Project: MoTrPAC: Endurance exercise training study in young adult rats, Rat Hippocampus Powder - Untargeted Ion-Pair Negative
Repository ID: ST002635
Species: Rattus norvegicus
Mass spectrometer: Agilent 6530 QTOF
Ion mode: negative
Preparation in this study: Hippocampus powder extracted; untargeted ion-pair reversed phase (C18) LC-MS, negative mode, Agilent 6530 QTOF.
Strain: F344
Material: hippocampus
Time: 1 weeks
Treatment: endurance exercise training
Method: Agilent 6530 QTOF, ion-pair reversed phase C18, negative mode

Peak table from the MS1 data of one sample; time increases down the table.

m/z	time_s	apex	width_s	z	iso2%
117.927	259	9.3e2	7	-	-
169.954	260	8.7e2	8	-	-
498.173	265	1.7e3	10	-	-
365.135	267	1.2e3	8	-	-
216.854	272	1.4e3	13	-	-
199.852	276	1.4e3	19	-	-
117.929	279	1.0e3	18	-	-
442.084	280	1.1e3	6	-	-
118.925	281	1.5e3	9	-	-
495.014	281	9.0e2	13	-	-
470.973	283	9.6e2	9	-	-
1122.958	284	3.9e3	6	1	-
966.000	284	2.2e3	7	-	-
1155.977	284	1.8e3	4	-	-
1062.018	284	1.5e3	5	-	-
1023.976	284	1.4e3	7	-	-
201.957	284	1.0e3	21	-	-
634.973	287	8.9e2	11	-	-
652.179	289	1.3e3	12	-	-
548.125	292	2.5e3	14	-	-
606.038	292	1.6e3	16	-	-
975.207	293	2.3e3	10	1	-
1040.039	293	1.9e3	37	-	-
660.055	294	1.6e3	12	-	-
997.188	294	1.3e3	10	1	-
634.152	294	9.4e2	14	-	-
428.027	295	3.4e3	14	-	-
569.104	295	3.4e3	12	1	-
940.004	295	1.2e3	9	-	-
645.091	296	1.6e3	13	1	-
601.040	296	9.9e2	15	-	-
392.964	296	9.4e2	6	-	-
549.124	296	8.8e2	15	-	-
603.042	297	1.4e3	15	-	-
511.953	297	1.0e3	26	-	-
1122.952	297	8.7e2	9	-	-
141.017	298	1.5e3	10	-	-
234.976	298	8.5e2	42	-	-
159.941	299	1.2e3	27	-	-
132.924	299	9.5e2	18	-	-
217.004	301	1.2e3	21	-	-
529.924	301	1.2e3	39	-	-
130.945	305	2.0e3	47	-	-
102.976	306	2.3e3	33	-	-
605.908	306	9.0e2	19	-	-
199.851	308	1.0e3	16	-	-
913.095	313	1.4e3	7	-	-
1023.979	313	9.5e2	19	-	-
557.984	314	1.2e3	12	-	-
891.113	315	3.3e3	8	1	14
543.021	316	1.3e3	14	-	-
544.978	317	2.1e3	12	-	-
467.035	317	1.3e3	13	-	-
134.895	318	1.3e3	29	-	-
1033.986	320	1.3e3	34	-	-
333.059	323	1.5e3	9	-	-
504.933	324	8.6e2	10	-	-
135.030	325	2.3e3	7	-	-
1056.031	325	9.7e2	4	-	-
241.013	326	8.8e2	10	-	-
1122.960	329	9.1e2	16	-	-
557.958	330	1.3e3	5	-	-
595.938	331	2.5e3	6	-	-
674.884	331	9.9e2	6	-	-
598.941	331	8.6e2	5	-	-
435.960	332	3.0e3	9	1	-
447.959	332	1.2e3	4	-	-
547.084	333	2.3e3	4	-	-
465.066	333	1.6e3	7	-	-
499.966	333	1.3e3	5	-	-
696.970	333	1.1e3	6	-	-
347.026	334	1.1e3	7	-	-
449.072	335	1.6e3	7	-	-
417.948	335	1.5e3	12	-	-
59.015	335	1.0e3	5	-	-
596.943	336	2.4e3	18	-	-
189.004	336	1.6e3	13	-	-
575.970	336	1.1e3	9	-	-
444.093	336	8.6e2	6	-	-
304.080	337	1.2e3	5	-	-
794.958	337	9.6e2	17	-	-
897.996	339	8.7e2	8	-	-
401.954	339	8.6e2	14	-	-
142.999	340	1.7e3	19	-	-
690.023	340	1.3e3	10	-	-
895.980	340	1.1e3	6	1	-
766.009	340	1.0e3	8	-	-
129.020	341	3.4e3	7	-	-
99.010	341	2.2e3	5	-	-
112.989	341	1.7e3	8	-	-
723.975	341	1.4e3	7	1	-
115.004	341	1.1e3	11	-	-
174.016	342	1.3e3	15	-	-
266.090	343	3.4e3	7	-	-
380.030	343	3.1e3	8	-	-
326.111	343	2.7e3	7	-	-
738.202	343	2.4e3	6	1	-
645.122	343	1.7e3	10	-	-
647.136	343	1.2e3	10	-	-
721.962	343	1.2e3	10	1	-
